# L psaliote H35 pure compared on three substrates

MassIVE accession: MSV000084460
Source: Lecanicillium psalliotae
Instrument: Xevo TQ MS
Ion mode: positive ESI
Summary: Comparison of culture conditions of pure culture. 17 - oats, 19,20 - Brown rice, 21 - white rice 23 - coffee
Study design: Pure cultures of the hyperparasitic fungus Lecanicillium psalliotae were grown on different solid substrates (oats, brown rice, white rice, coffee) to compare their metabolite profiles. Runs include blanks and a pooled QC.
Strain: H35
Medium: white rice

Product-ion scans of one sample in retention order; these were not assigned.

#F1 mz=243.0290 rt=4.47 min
240.033 139
229.098 337
216.061 183
215.056 401
214.120 111
214.053 999
205.083 145
201.037 547
201.011 133
199.117 107
199.022 185
198.054 134
197.047 620
187.016 109
185.132 165
171.991 115
169.052 254
162.992 105
161.006 191
145.104 101
129.069 197
117.068 99

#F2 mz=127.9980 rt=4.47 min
128.063 999
127.054 8
127.046 15

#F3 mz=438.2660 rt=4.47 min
421.180 190
419.230 213
401.227 253
401.157 330
399.205 344
399.143 189
397.174 217
393.266 732
363.212 242
359.179 396
357.163 318
355.147 181
337.125 298
268.071 247
267.069 999
266.059 582
245.160 223
237.057 179
230.045 196
220.057 253
210.032 268
192.026 185

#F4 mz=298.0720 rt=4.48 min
258.100 127
257.096 999
257.044 55
255.111 52
241.189 44
239.084 97
239.032 55
213.073 47
201.125 44
133.101 83

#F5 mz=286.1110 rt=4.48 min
271.059 247
269.106 195
249.057 999
248.051 610
247.098 195
247.040 333
244.090 476
244.055 410
243.168 229
241.171 254
239.180 235
229.121 226
208.010 233
204.105 296
200.023 195
188.908 207
177.072 189
175.125 217
159.081 186
157.103 198
145.101 378
133.062 342

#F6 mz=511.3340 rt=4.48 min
497.321 54
496.312 237
495.305 999
494.291 61
493.291 202
492.296 184
474.284 54
473.283 105
455.280 66
455.260 58
338.198 108
337.193 44

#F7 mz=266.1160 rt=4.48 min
250.068 229
247.092 182
240.099 180
236.148 139
229.103 340
229.094 455
227.036 999
225.071 803
225.046 295
225.026 230
222.130 140
209.075 285
206.083 175
197.041 140
197.031 262
185.078 170
185.010 193
183.999 152
181.080 180
181.045 183
177.001 160
171.002 139

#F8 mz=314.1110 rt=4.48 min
299.193 173
297.183 316
296.165 499
277.077 153
275.071 218
275.037 174
273.070 208
257.065 156
245.098 147
236.097 193
235.118 490
235.097 999
235.041 220
231.032 245
201.167 169
189.080 179
189.050 290
187.115 172
185.137 209
183.134 160
119.083 169
95.081 210

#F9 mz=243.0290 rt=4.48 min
240.034 206
226.106 395
225.041 189
216.051 326
215.053 364
214.050 999
205.042 189
204.023 198
203.063 301
202.034 591
201.120 180
201.036 985
199.028 268
198.054 180
197.046 332
185.093 339
169.054 644
167.093 358
161.006 217
158.059 217
145.924 195
130.059 206

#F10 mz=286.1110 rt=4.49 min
269.177 368
269.143 330
267.115 645
254.104 419
249.057 999
248.061 462
248.040 325
247.071 281
247.048 668
245.087 282
244.083 274
242.158 496
227.059 289
226.142 432
225.127 345
211.115 458
207.012 252
201.032 300
197.121 248
188.909 700
177.067 300
137.106 337

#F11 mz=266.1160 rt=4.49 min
266.116 267
251.085 452
250.116 261
241.111 222
240.101 542
238.083 264
231.101 261
229.098 269
227.087 728
227.035 999
226.074 393
225.071 861
225.034 344
219.094 249
209.075 502
207.093 231
199.058 216
193.078 270
185.071 217
157.076 226
145.106 232
131.081 264

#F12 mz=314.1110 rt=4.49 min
314.112 181
301.182 395
299.204 205
298.172 227
298.111 410
296.158 260
277.036 200
276.068 307
275.067 466
274.054 325
272.083 322
267.140 215
259.136 207
251.180 177
235.118 619
235.095 999
235.063 207
229.117 205
217.033 187
209.140 193
159.112 225
145.057 307
